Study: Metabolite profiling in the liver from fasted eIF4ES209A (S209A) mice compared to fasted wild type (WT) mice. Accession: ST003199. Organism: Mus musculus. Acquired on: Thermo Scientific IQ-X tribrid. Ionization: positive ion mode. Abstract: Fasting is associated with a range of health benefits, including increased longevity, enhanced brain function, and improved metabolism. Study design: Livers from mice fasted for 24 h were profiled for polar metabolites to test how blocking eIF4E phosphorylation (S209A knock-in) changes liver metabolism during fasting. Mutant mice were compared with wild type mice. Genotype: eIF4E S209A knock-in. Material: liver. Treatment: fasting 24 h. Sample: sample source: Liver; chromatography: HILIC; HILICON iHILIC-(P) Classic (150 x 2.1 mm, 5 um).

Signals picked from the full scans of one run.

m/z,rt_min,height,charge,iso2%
500.305,1.49,1.9e6,1,-
399.275,1.49,1.8e6,1,-
464.283,1.49,1.7e6,1,-
393.287,1.49,1.4e6,1,-
482.294,1.49,1.1e6,1,-
376.260,1.49,9.3e5,-,-
434.312,1.49,9.1e5,1,-
204.105,1.49,8.5e5,-,-
517.331,1.49,8.2e5,1,-
355.285,1.49,8.1e5,1,-
417.285,1.49,7.7e5,-,-
163.075,1.49,6.7e5,-,-
344.226,1.49,6.5e5,-,-
806.569,1.51,4.6e7,1,23
832.584,1.51,7.8e6,1,-
834.599,1.51,5.3e6,1,17
810.599,1.51,3.8e6,1,17
804.554,1.51,3.0e6,1,-
830.569,1.51,2.9e6,1,-
89.618,1.51,1.1e6,-,-
786.599,1.54,3.4e6,1,14
84.285,1.54,1.2e6,-,-
89.618,1.56,9.5e5,-,-
782.569,1.59,2.7e7,1,-
758.569,1.61,5.7e7,1,16
756.554,1.61,1.2e7,1,-
780.554,1.61,6.8e6,1,-
730.538,1.61,1.8e6,1,-
732.553,1.61,1.6e6,1,-
361.274,1.61,1.5e6,1,-
84.285,1.61,1.4e6,-,-
754.538,1.61,1.1e6,1,-
744.554,1.61,1.0e6,1,16
84.287,1.61,9.6e5,-,-
778.538,1.61,7.7e5,1,-
734.568,1.61,7.6e5,1,9
520.258,1.61,7.5e5,1,-
666.434,1.64,1.7e6,1,8
583.324,1.64,1.3e6,1,6
603.293,1.64,9.6e5,1,8
621.304,1.64,7.7e5,1,11
531.310,1.66,4.3e6,1,-
514.284,1.66,3.6e6,1,-
650.439,1.66,1.7e6,1,8
496.273,1.66,1.1e6,1,-
226.180,1.66,9.0e5,1,-
638.403,1.66,7.7e5,1,-
244.191,1.66,6.7e5,-,-
350.164,1.68,1.2e6,1,-
188.074,1.68,9.4e5,-,-
622.408,1.68,6.8e5,1,-
555.293,1.68,6.6e5,1,-
526.294,1.71,8.7e6,1,5
703.575,1.71,4.5e6,1,10
180.102,1.71,2.0e6,1,-
146.118,1.71,1.8e6,-,-
701.560,1.71,8.1e5,1,-
307.202,1.71,7.3e5,-,-
482.325,1.73,4.7e6,1,4
502.294,1.73,4.4e6,1,4
454.390,1.73,4.4e6,1,-
176.074,1.73,1.8e6,-,-
638.440,1.73,1.4e6,1,10
476.374,1.73,9.8e5,1,-
580.362,1.73,8.0e5,1,8
428.374,1.76,9.7e6,1,4
480.278,1.76,5.7e6,1,3
480.309,1.76,5.0e6,1,-
478.293,1.76,3.0e6,1,-
452.374,1.76,2.7e6,1,-
450.271,1.76,2.5e6,1,-
415.233,1.76,1.6e6,1,-
433.244,1.76,6.4e5,1,-
164.074,1.76,6.2e5,-,-
432.281,1.76,6.2e5,-,-
426.358,1.78,1.7e7,1,-
533.326,1.78,1.2e7,1,4
448.343,1.78,4.8e6,1,-
516.300,1.78,4.5e6,1,3
498.289,1.78,4.0e6,1,6
462.268,1.78,2.2e6,1,-
450.358,1.78,1.1e6,1,-
552.403,1.78,1.1e6,1,-
690.352,1.78,8.2e5,1,-
568.340,1.80,3.3e7,1,8
424.343,1.80,1.4e7,1,-
454.293,1.80,1.1e7,1,4
538.387,1.80,2.5e6,1,6
550.387,1.80,1.7e6,1,-
548.371,1.80,8.9e5,1,-
969.584,1.80,8.7e5,1,-
446.327,1.80,8.7e5,1,-
414.358,1.80,6.9e5,1,-
524.371,1.83,1.0e8,1,6
544.340,1.83,2.9e7,1,9
400.343,1.83,1.6e7,1,3
422.327,1.83,1.1e6,1,-
398.327,1.85,3.2e6,1,-
542.324,1.85,1.3e6,1,-
184.073,1.85,6.4e5,-,-
